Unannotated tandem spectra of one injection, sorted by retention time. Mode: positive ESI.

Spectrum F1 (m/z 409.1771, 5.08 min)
strong (>30%): 190.050 172.038 144.043
medium (5-30%): 335.099 313.861 283.085 191.051 190.085 174.040 120.085

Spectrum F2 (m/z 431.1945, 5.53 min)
strong (>30%): 431.200
medium (5-30%): 419.404 290.816 262.067 236.119 170.005 157.102 133.043 110.069 97.105

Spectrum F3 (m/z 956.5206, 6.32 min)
strong (>30%): 543.325 542.319
medium (5-30%): 545.167 544.333 484.254 483.247 478.296 337.266 184.070 146.981

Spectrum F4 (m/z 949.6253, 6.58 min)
strong (>30%): 497.341 496.340
medium (5-30%): 518.320 498.348 478.320 184.072 104.106
weak (<5%): 519.330 459.236 129.054

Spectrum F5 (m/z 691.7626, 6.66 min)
strong (>30%): 545.343 544.340
medium (5-30%): 684.959 592.316 546.349 485.346 450.351 382.266 354.692 339.305

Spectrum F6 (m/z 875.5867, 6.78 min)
strong (>30%): 438.299
medium (5-30%): 811.108 545.340 544.339 439.299 438.351 420.288 337.155 284.293 198.051

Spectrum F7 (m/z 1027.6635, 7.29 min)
strong (>30%): 547.357 546.353 524.370
medium (5-30%): 1027.654 550.390 548.363 525.370
weak (<5%): 880.273 105.108 63.026

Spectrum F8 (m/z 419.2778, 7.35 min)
strong (>30%): 419.278
medium (5-30%): 297.232 296.221 271.201 235.115 184.079 166.085 148.072 147.113 86.096

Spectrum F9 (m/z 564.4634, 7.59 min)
strong (>30%): 564.460 321.202 270.276
medium (5-30%): 504.328 390.049 371.340 345.233 271.286 101.024 88.073

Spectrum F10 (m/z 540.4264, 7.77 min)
strong (>30%): 497.298 270.277
medium (5-30%): 540.429 479.280 271.284 197.090 176.987 170.085 169.087 88.075

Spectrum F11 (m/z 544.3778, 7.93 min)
strong (>30%): 372.362 270.279 219.174
medium (5-30%): 373.367 372.445 343.203 288.292 195.001 140.069 78.012

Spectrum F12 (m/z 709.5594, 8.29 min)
strong (>30%): 379.282 354.268 353.266
medium (5-30%): 380.285 349.210 184.073
weak (<5%): 381.283 355.272 124.999

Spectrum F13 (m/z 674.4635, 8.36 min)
strong (>30%): 527.301 471.238 433.187 415.176 349.212 324.186 323.186 267.120 184.072
medium (5-30%): 489.256

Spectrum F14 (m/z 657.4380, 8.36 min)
strong (>30%): 528.293 471.233 415.181 323.186 268.120 267.122 219.169
medium (5-30%): 349.204 259.163 83.050

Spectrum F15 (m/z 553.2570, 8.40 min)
strong (>30%): 553.257
medium (5-30%): 551.625 419.178 376.283 244.159 226.987 214.114 143.109 120.085 119.083

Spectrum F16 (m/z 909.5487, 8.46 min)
strong (>30%): 554.263 553.258
medium (5-30%): 754.518 584.401 530.509 530.367 276.180 198.856 169.891 90.058

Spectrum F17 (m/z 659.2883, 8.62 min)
strong (>30%): 351.225
medium (5-30%): 514.288 375.243 353.246 352.228 227.198 185.081 184.068 179.102 88.977

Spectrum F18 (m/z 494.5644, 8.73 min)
strong (>30%): 494.566
medium (5-30%): 363.173 327.254 322.356 270.311 242.288 188.144 184.073 160.031 101.072

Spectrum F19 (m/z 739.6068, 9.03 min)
strong (>30%): 381.299 184.071
medium (5-30%): 684.500 683.506 683.483 603.527 383.302 382.303 245.229 137.109

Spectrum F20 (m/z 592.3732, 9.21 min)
strong (>30%): 592.379 531.322 167.979
medium (5-30%): 590.445 589.440 532.323 310.306 185.989 184.072 104.107

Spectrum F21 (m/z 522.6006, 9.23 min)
strong (>30%): 522.601
medium (5-30%): 479.404 465.508 465.349 380.189 264.267 176.061 151.070 109.093 85.099

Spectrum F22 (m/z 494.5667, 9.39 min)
strong (>30%): 494.568
medium (5-30%): 492.391 492.325 363.167 363.055 319.297 242.271 201.175 184.885 141.965

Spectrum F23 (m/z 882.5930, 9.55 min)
strong (>30%): 882.590
medium (5-30%): 880.483 811.602 726.568 606.458 351.228 305.980 261.155 184.071 146.116

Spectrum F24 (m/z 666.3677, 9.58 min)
strong (>30%): 622.316 621.314
medium (5-30%): 623.319 565.248 509.184 453.126 335.203 335.175 271.203 223.047

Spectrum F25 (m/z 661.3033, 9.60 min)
strong (>30%): 644.294 643.295 184.073
medium (5-30%): 661.294 659.292 645.305 621.391 621.310 429.311 279.085

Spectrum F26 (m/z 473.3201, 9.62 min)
strong (>30%): 362.195 361.196 305.128 249.067
medium (5-30%): 417.258 306.137 250.071 173.038 158.066 147.118

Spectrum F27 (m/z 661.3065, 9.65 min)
strong (>30%): 184.072
medium (5-30%): 644.305 305.216 226.955 226.138 184.112 177.110 175.089 152.174 105.881

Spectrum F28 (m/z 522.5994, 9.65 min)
strong (>30%): 522.603
medium (5-30%): 520.590 520.154 507.546 282.270 208.879 184.076 149.061 147.015 135.007

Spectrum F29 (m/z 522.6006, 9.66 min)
strong (>30%): 522.598
medium (5-30%): 465.235 381.328 374.336 286.245 270.311 266.197 261.229 184.072 163.155

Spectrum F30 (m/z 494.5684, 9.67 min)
strong (>30%): 494.566
medium (5-30%): 479.767 446.765 362.235 357.142 306.325 273.196 249.190 166.907 127.149

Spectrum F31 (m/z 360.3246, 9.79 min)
strong (>30%): 319.184 213.111 191.085 184.073 163.076 135.003 134.063 124.997 106.035 105.033

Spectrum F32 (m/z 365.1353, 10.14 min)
strong (>30%): 279.148 276.140 195.084 184.889 174.085 168.107 160.028 124.083 109.099 87.978

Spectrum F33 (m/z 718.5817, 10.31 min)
strong (>30%): 184.073
medium (5-30%): 715.513 577.524 538.526 521.512 520.505 318.309 314.283 280.262 243.132

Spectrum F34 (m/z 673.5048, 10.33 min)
strong (>30%): 673.501
medium (5-30%): 671.481 670.478 496.267 361.232 317.205 291.746 221.160 166.088 153.050

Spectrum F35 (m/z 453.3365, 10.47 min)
strong (>30%): 453.337
medium (5-30%): 437.331 268.299 257.010 188.047 184.881 149.022 135.001 105.003 90.979

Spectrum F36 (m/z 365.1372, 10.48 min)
strong (>30%): 348.170 335.949 230.095 221.140 207.106 162.992 160.037 158.965 151.150 119.083

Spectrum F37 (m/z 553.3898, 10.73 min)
strong (>30%): 553.384 550.628 313.180
medium (5-30%): 551.631 314.181 309.277 263.197 255.222 249.939 181.084

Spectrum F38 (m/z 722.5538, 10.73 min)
strong (>30%): 722.553
medium (5-30%): 542.505 419.228 400.841 361.273 322.962 227.007 203.176 184.070 175.139

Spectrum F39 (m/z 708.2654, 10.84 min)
strong (>30%): 669.238 668.246 667.242
medium (5-30%): 708.266 705.513 687.249 685.241 671.200 670.235 278.192

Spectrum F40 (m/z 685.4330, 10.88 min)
strong (>30%): 685.430
medium (5-30%): 682.519 681.508 654.462 643.301 552.337 264.320 264.272 153.082 147.023

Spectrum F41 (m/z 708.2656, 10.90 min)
strong (>30%): 708.264 669.244 668.237 667.242
medium (5-30%): 705.510 687.260 670.238 663.458 607.408 287.253

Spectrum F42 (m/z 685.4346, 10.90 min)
strong (>30%): 685.438
medium (5-30%): 682.517 365.980 325.192 226.223 216.925 208.894 127.152 124.120 109.057

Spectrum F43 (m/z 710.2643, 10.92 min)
strong (>30%): 669.239 668.247 667.241
medium (5-30%): 708.270 686.257 685.252 670.238 651.204 551.330 184.074

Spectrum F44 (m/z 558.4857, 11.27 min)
strong (>30%): 558.486 226.947 158.964
medium (5-30%): 424.840 323.152 298.830 289.012 247.976 247.084 59.897

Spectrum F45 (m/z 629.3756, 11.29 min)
strong (>30%): 629.380 558.491 226.950
medium (5-30%): 560.498 559.488 496.256 389.900 343.238 339.288 192.042

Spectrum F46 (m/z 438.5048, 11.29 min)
strong (>30%): 438.505
medium (5-30%): 394.986 365.807 255.149 242.290 239.150 178.879 176.065 152.007 51.944

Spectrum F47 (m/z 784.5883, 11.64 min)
strong (>30%): 184.072
medium (5-30%): 640.561 575.521 504.429 398.178 357.243 292.872 205.129 185.083 146.981

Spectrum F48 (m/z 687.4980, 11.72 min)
strong (>30%): 687.495
medium (5-30%): 685.625 385.275 383.253 359.036 251.126 234.150 177.128 158.113 60.048

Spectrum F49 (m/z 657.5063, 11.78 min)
strong (>30%): 657.503
medium (5-30%): 403.357 364.306 342.326 341.309 340.283 335.249 319.224 243.209 121.100

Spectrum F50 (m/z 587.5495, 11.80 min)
strong (>30%): 587.548
medium (5-30%): 467.473 459.330 445.978 395.226 287.952 263.104 161.940 153.060 123.119

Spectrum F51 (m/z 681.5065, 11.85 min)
strong (>30%): 681.503
medium (5-30%): 551.335 399.248 398.244 397.237 343.224 342.208 341.303 341.210 160.028

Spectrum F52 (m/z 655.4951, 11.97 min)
strong (>30%): 655.493 319.226 317.210
medium (5-30%): 339.288 337.270 318.209 245.221 212.004 139.109 104.015

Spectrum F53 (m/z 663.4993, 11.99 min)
strong (>30%): 663.494 337.277
medium (5-30%): 661.547 360.299 349.190 338.275 268.299 204.189 176.063 95.089

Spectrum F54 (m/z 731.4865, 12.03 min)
strong (>30%): 664.501 663.498
medium (5-30%): 666.517 665.509 663.998 642.764 554.071 400.966 284.911 147.009

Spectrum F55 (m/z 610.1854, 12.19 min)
strong (>30%): 356.068 355.071 299.060 285.010 239.093
medium (5-30%): 417.038 359.027 357.069 310.309 282.279

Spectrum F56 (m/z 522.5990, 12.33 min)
strong (>30%): 522.602
medium (5-30%): 324.362 282.299 270.321 264.270 255.928 236.236 234.023 90.974 87.089

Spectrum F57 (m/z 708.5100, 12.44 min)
strong (>30%): 664.464 663.457 640.500 639.496 608.394 607.398 551.332 495.267
medium (5-30%): 641.497 552.336

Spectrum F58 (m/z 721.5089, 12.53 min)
strong (>30%): 685.442 663.458
medium (5-30%): 721.503 664.460 552.314 551.326 495.258 439.201 282.991 177.067

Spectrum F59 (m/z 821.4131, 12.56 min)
strong (>30%): 686.439 685.439
medium (5-30%): 761.544 687.450 208.893 184.071 162.194 162.099 158.155 156.133

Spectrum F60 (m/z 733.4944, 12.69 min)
strong (>30%): 666.514 665.509
medium (5-30%): 667.482 270.980 233.016 226.949 208.881 184.068 183.111 104.107

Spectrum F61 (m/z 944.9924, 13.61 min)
strong (>30%): 944.991
medium (5-30%): 822.636 808.732 742.624 551.766 399.057 299.198 168.043 133.082 107.977

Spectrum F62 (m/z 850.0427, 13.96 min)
strong (>30%): 808.996 808.000
medium (5-30%): 598.775 560.777 553.761 152.056 144.083 135.006 132.983 125.094

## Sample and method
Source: Homo sapiens
Instrument: maXis
Run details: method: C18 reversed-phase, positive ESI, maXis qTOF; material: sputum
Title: Cross Sectional CF Sputum Samples
